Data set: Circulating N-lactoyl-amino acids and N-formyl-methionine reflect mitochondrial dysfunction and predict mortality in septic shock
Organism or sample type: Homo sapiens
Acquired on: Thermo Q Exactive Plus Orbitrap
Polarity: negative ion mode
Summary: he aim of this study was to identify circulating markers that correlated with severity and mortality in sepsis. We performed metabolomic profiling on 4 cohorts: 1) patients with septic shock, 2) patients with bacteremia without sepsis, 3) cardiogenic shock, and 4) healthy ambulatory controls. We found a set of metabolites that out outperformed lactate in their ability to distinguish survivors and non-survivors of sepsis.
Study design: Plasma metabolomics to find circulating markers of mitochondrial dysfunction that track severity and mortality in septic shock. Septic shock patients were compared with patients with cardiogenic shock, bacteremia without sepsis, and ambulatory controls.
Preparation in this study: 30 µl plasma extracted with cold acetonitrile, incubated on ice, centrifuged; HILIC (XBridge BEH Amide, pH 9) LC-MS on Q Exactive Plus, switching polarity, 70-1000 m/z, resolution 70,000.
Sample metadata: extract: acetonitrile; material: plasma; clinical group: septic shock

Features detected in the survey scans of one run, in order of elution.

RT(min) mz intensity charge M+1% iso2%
5.57 364.032 6.4e4 - - -
5.59 231.058 1.2e6 - - -
5.59 133.081 9.7e5 - - -
5.59 326.016 2.2e5 - - -
5.59 168.018 1.4e5 - - -
5.61 299.101 5.4e5 - - -
5.61 296.901 4.1e5 - - -
5.61 157.015 2.9e5 - - -
5.61 314.118 1.7e5 - - -
5.61 205.083 1.5e5 - - -
5.61 101.036 1.4e5 - - -
5.61 340.067 1.3e5 - - -
5.61 385.135 1.2e5 - - -
5.61 226.996 1.1e5 - - -
5.61 644.800 7.8e4 - - -
5.62 294.903 1.7e6 - - -
5.62 119.017 1.4e6 - - -
5.62 311.098 8.3e5 - - -
5.62 371.120 5.3e5 - - -
5.62 263.017 2.7e5 - - -
5.62 211.082 2.6e5 - - -
5.62 221.031 2.4e5 - - -
5.62 95.014 2.1e5 - - -
5.62 238.093 1.6e5 - - -
5.62 139.994 1.6e5 - - -
5.62 150.023 1.3e5 - - -
5.62 144.067 1.2e5 - - -
5.62 341.109 1.2e5 - - -
5.62 215.015 1.1e5 - - -
5.62 209.067 6.8e4 - - -
5.62 229.085 6.5e4 - - -
5.64 173.093 1.3e6 - - -
5.64 328.068 1.2e6 - - -
5.64 179.038 8.8e5 - - -
5.64 155.046 6.9e5 - - -
5.64 215.092 5.4e5 - - -
5.64 271.114 4.0e5 - - -
5.64 393.085 2.8e5 - - -
5.64 227.104 2.2e5 - - -
5.64 286.060 2.2e5 - - -
5.64 277.134 1.9e5 - - -
5.64 268.104 1.8e5 - - -
5.64 293.028 1.7e5 - - -
5.64 265.075 1.6e5 - - -
5.64 314.005 1.5e5 - - -
5.64 163.061 1.4e5 - - -
5.64 211.075 1.3e5 - - -
5.64 253.049 1.2e5 - - -
5.64 199.013 1.1e5 - - -
5.64 337.095 1.0e5 - - -
5.64 174.041 9.9e4 - - -
5.64 492.837 9.2e4 - - -
5.64 181.061 8.5e4 - - -
5.64 87.020 8.4e4 - - -
5.64 102.020 8.0e4 - - -
5.64 269.088 7.8e4 - - -
5.64 168.954 7.5e4 - - -
5.64 546.823 7.3e4 - - -
5.66 220.119 1.5e6 - - -
5.66 193.035 1.3e6 1 10 -
5.66 248.065 1.2e6 - - -
5.66 298.114 1.1e6 - - -
5.66 327.153 7.8e5 - - -
5.66 249.082 6.8e5 - - -
5.66 112.052 6.3e5 - - -
5.66 146.082 6.0e5 - - -
5.66 75.009 5.4e5 - - -
5.66 304.134 4.7e5 - - -
5.66 199.001 4.6e5 - - -
5.66 212.160 3.9e5 - - -
5.66 177.041 3.0e5 - - -
5.66 175.025 2.2e5 - - -
5.66 91.030 2.1e5 - - -
5.66 350.870 2.0e5 - - -
5.66 196.926 1.7e5 - - -
5.66 180.030 1.7e5 - - -
5.66 203.104 1.5e5 - - -
5.66 130.999 1.4e5 - - -
5.66 296.883 1.2e5 - - -
5.66 225.062 1.1e5 - - -
5.66 253.590 1.1e5 - - -
5.66 552.177 9.9e4 - - -
5.66 111.020 9.8e4 - - -
5.66 394.859 9.8e4 - - -
5.66 448.847 9.3e4 - - -
5.66 169.062 9.2e4 - - -
5.66 247.051 8.3e4 - - -
5.66 110.025 7.6e4 - - -
5.68 159.066 1.6e6 - - -
5.68 182.970 7.8e5 - - -
5.68 72.009 4.8e5 - - -
5.68 267.092 4.8e5 - - -
5.68 252.893 3.9e5 - - -
5.68 116.960 3.7e5 - - -
5.68 163.025 3.5e5 - - -
5.68 197.022 1.7e5 - - -
5.68 248.973 1.5e5 - - -
5.68 95.025 1.4e5 - - -
5.68 133.014 9.6e4 - - -
5.68 192.060 9.5e4 - - -
